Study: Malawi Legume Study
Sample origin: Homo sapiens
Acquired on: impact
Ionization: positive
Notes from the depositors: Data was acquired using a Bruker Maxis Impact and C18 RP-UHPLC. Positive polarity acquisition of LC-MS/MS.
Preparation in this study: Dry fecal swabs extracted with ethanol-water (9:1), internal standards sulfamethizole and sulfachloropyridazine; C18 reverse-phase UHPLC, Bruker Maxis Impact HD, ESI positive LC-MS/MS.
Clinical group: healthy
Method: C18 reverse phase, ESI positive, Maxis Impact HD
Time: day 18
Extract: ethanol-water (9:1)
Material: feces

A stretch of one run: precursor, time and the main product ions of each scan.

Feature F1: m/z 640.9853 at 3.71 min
Mass:
186.966 207.954 262.139 393.133 415.977 556.110 602.030 606.962 622.053 634.724
I:
23 21 24 21 22 20 100 21 23 25

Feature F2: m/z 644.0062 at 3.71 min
Mass:
141.042 229.188 324.156 425.054 449.138 459.188 582.008 602.021 641.006 644.008
I:
3 3 7 4 4 3 4 14 9 100

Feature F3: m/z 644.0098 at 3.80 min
Mass:
126.970 268.967 312.892 315.087 526.243 538.178 554.201 602.016 641.005 644.008
I:
3 3 3 3 5 3 3 13 23 100

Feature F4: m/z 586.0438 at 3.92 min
Mass:
155.098 277.154 343.167 344.165 464.203 469.115 511.027 521.149 524.234 586.043
I:
11 12 100 20 17 14 11 10 10 16

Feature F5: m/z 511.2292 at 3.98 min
Mass:
159.112 182.986 235.145 384.872 413.268 414.267 431.284 442.005 461.998 488.142
I:
12 10 10 11 100 21 21 13 12 12

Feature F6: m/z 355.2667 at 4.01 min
Mass:
81.062 135.117 137.128 147.116 159.096 161.133 245.156 303.192 306.939 355.267
I:
18 16 11 18 13 12 16 14 11 100

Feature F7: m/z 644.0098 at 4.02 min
Mass:
129.071 238.063 428.238 518.599 545.469 583.156 602.028 640.999 642.009 644.011
I:
6 6 6 7 6 7 17 23 7 100

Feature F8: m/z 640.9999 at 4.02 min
Mass:
213.168 330.064 333.913 355.272 382.079 409.775 565.205 602.016 624.573 640.998
I:
21 21 19 20 20 28 22 55 21 100

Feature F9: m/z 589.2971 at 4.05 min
Mass:
333.181 343.166 344.172 346.190 463.211 464.226 466.228 467.237 587.287 589.299
I:
19 100 33 19 15 26 27 18 27 76

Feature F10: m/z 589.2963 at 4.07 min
Mass:
333.189 343.166 344.168 346.185 464.224 465.229 466.227 467.244 587.284 589.295
I:
26 100 25 27 39 50 34 23 43 69

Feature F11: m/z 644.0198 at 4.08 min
Mass:
221.848 345.142 391.976 411.153 582.004 602.030 603.025 641.007 641.762 642.012
I:
30 35 31 34 32 32 44 100 30 46

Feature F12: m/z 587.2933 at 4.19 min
Mass:
211.123 343.158 344.182 346.188 373.273 462.204 463.209 464.216 465.222 587.288
I:
21 47 21 18 20 82 46 58 39 100

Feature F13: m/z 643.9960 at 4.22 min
Mass:
338.167 342.926 391.264 465.539 533.966 541.107 602.033 641.003 641.654 641.944
I:
20 26 22 23 23 30 51 100 22 23

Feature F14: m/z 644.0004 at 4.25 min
Mass:
177.055 225.011 411.875 428.137 486.679 518.026 602.014 627.346 641.015 641.506
I:
17 15 27 18 14 14 26 16 100 17

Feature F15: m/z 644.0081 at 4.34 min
Mass:
275.209 307.206 325.100 351.993 399.322 518.191 602.020 641.010 641.502 644.011
I:
5 5 6 5 5 5 8 16 10 100

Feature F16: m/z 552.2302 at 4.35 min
Mass:
395.225 396.221 413.238 414.243 431.245 493.191 511.203 529.217 530.216 531.221
I:
21 9 50 11 28 16 31 100 25 11

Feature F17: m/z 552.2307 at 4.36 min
Mass:
395.230 413.237 431.249 493.192 494.197 511.208 512.213 529.216 530.221 531.212
I:
20 55 32 22 15 26 7 100 29 10

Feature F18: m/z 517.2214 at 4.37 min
Mass:
142.938 144.937 149.132 160.949 195.142 335.033 370.449 372.093 491.730 517.223
I:
100 9 9 20 6 7 7 7 7 52

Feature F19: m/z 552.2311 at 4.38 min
Mass:
395.224 413.237 414.240 431.248 493.196 511.202 512.204 529.212 530.218 531.212
I:
16 50 15 20 18 32 6 100 20 14

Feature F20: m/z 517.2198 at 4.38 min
Mass:
135.115 142.939 173.129 182.011 303.871 341.073 443.059 460.473 515.251 517.226
I:
9 100 9 7 8 6 7 6 7 50

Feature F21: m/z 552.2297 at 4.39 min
Mass:
395.227 413.236 414.242 431.248 493.193 511.204 512.211 529.215 530.217 531.215
I:
16 37 6 10 16 29 11 100 34 8

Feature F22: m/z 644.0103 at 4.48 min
Mass:
165.088 231.062 339.085 528.502 567.970 603.027 627.237 641.008 641.503 644.010
I:
3 3 3 3 3 3 4 15 3 100

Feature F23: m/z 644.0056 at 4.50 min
Mass:
463.263 486.140 518.964 561.192 566.282 592.452 602.016 622.018 641.002 644.008
I:
9 13 8 8 11 8 9 10 10 100

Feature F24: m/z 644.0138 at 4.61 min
Mass:
117.996 224.878 248.921 291.968 564.136 575.072 622.028 641.013 641.496 644.010
I:
8 9 7 7 12 9 8 14 17 100

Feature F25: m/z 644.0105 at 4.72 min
Mass:
128.043 275.105 329.861 551.198 562.027 566.098 602.020 641.001 641.504 644.011
I:
3 4 5 4 3 3 9 12 5 100

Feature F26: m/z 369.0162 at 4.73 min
Mass:
107.087 109.101 149.135 177.834 245.939 247.934 254.914 308.718 348.998 359.987
I:
76 100 73 71 73 76 92 78 94 73

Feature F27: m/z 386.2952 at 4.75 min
Mass:
94.007 95.085 109.103 165.162 183.176 203.187 285.962 303.174 367.300 386.289
I:
6 5 4 5 7 5 4 4 4 100

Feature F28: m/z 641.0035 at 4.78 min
Mass:
110.098 142.008 211.134 491.008 561.502 566.121 602.022 616.949 625.735 641.013
I:
29 30 28 27 31 30 61 39 31 100

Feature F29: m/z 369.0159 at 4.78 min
Mass:
162.981 170.107 211.990 229.923 247.930 258.986 271.940 328.396 338.728 347.216
I:
42 42 47 88 100 49 79 48 46 49

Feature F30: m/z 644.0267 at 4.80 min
Mass:
314.988 346.813 352.032 374.965 415.953 500.979 567.233 601.999 621.982 641.007
I:
23 19 27 20 21 27 20 45 27 100

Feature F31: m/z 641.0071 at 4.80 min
Mass:
103.054 270.985 339.405 407.038 430.958 490.681 498.202 577.772 611.525 622.023
I:
65 63 63 84 90 65 65 76 69 100

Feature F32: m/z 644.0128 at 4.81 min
Mass:
232.936 244.128 271.151 559.509 602.019 620.048 641.004 641.496 642.390 644.010
I:
7 7 7 8 9 7 35 14 10 100

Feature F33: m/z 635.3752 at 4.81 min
Mass:
218.043 383.337 459.346 460.353 461.328 486.461 551.184 559.728 618.772 635.375
I:
9 9 39 19 8 9 9 9 8 100

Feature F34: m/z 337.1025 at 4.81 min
Mass:
124.075 143.008 215.052 242.930 292.961 326.183 327.700 329.054 335.237 337.105
I:
8 8 8 7 7 8 11 11 9 100

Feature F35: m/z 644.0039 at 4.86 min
Mass:
213.973 298.014 357.039 375.231 563.029 590.718 602.025 640.135 640.991 644.013
I:
7 7 7 7 8 8 14 9 13 100

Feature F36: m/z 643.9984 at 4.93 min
Mass:
228.051 230.971 283.151 286.122 353.967 445.214 519.905 566.593 597.285 602.028
I:
48 52 49 49 57 48 52 72 54 100

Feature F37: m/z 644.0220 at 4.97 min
Mass:
177.111 239.098 315.068 374.823 435.010 517.997 577.028 589.690 602.031 641.014
I:
32 31 34 32 38 32 35 32 56 100

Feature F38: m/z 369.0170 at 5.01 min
Mass:
85.029 158.084 185.953 190.896 268.879 290.913 334.243 349.014 367.020 367.208
I:
80 59 56 68 53 53 58 100 64 83

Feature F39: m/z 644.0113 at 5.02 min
Mass:
302.185 311.970 359.142 535.075 573.483 582.014 640.948 641.023 641.493 644.012
I:
4 6 5 5 4 5 5 10 6 100

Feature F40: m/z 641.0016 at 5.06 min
Mass:
101.058 119.044 279.092 471.005 493.048 506.894 508.412 602.021 622.388 641.001
I:
54 48 51 43 46 43 43 77 42 100

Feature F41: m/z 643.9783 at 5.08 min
Mass:
250.929 345.957 365.175 436.149 504.493 538.709 602.053 617.742 641.006 641.974
I:
39 36 34 37 32 39 39 37 100 35

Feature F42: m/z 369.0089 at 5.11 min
Mass:
95.084 212.917 245.933 271.931 328.404 339.214 339.734 348.008 348.997 360.012
I:
63 78 84 65 71 60 72 62 84 100

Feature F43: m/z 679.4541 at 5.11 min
Mass:
255.014 360.002 414.164 433.847 519.044 558.174 584.384 639.278 658.030 679.461
I:
11 9 9 10 13 10 10 13 9 100

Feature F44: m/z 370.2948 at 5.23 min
Mass:
85.028 157.051 247.930 249.872 307.703 316.986 344.789 358.008 368.277 370.300
I:
55 47 62 48 60 51 52 55 54 100

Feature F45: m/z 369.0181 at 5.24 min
Mass:
185.951 245.933 247.932 261.870 263.078 268.258 305.154 348.003 348.724 349.000
I:
56 66 80 51 59 83 54 71 67 100

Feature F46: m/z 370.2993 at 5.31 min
Mass:
85.029 186.970 247.932 257.192 289.943 327.067 340.003 347.715 355.262 368.278
I:
27 27 100 28 37 35 35 27 37 37

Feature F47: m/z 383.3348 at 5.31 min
Mass:
109.103 112.848 119.084 121.101 175.148 203.178 216.008 221.191 360.021 383.331
I:
11 12 8 7 11 13 7 7 9 100

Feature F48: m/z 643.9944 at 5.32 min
Mass:
250.919 431.303 434.896 444.161 454.078 545.203 562.020 602.018 640.982 642.333
I:
67 49 48 70 61 46 56 49 100 70

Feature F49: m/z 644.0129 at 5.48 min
Mass:
151.059 159.007 289.119 292.976 327.974 480.102 600.969 602.027 640.998 644.014
I:
7 7 7 7 12 7 9 10 22 100

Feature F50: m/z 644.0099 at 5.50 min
Mass:
223.076 380.013 414.963 475.858 489.428 582.025 602.019 622.035 641.045 644.012
I:
9 8 12 8 10 9 12 12 8 100

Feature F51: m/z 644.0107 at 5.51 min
Mass:
234.922 335.195 335.894 461.956 574.798 590.176 621.229 622.016 640.996 644.010
I:
6 7 7 8 7 6 7 9 9 100

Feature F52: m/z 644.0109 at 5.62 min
Mass:
154.930 357.137 539.279 540.283 552.521 557.288 575.297 593.299 641.014 644.012
I:
10 10 33 16 11 24 10 10 14 100

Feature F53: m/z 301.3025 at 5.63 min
Mass:
252.268 264.267 282.281 283.283 284.293
I:
12 5 100 25 16

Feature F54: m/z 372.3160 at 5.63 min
Mass:
85.027 144.102 313.232 328.996 337.281 338.981 348.013 349.000 370.288 372.311
I:
53 5 6 5 4 4 7 4 5 100

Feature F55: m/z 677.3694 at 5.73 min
Mass:
133.066 192.097 213.974 241.140 334.300 582.441 617.462 624.365 632.730 677.371
I:
8 11 8 8 8 8 9 8 11 100

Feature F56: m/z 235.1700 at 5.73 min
Mass:
74.938 117.996 122.085 131.975 139.006 152.952 178.991 179.109 197.039 235.173
I:
8 10 9 12 8 9 8 23 7 100

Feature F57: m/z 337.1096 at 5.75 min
Mass:
117.057 119.086 136.935 187.033 187.115 203.038 280.073 315.056 331.212 335.194
I:
61 57 76 67 61 100 71 51 49 65

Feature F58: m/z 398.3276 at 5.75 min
Mass:
85.027 136.013 331.130 334.252 345.193 357.006 377.156 391.887 392.003 398.333
I:
39 13 11 11 15 12 10 11 10 100

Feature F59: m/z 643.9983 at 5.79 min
Mass:
136.920 154.932 172.942 539.270 557.283 558.325 598.316 616.325 621.328 641.004
I:
36 29 42 100 90 30 63 46 33 31

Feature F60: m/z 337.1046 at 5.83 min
Mass:
156.990 160.999 179.032 215.027 215.054 267.881 288.998 296.954 324.146 337.103
I:
6 6 7 6 7 6 7 6 11 100
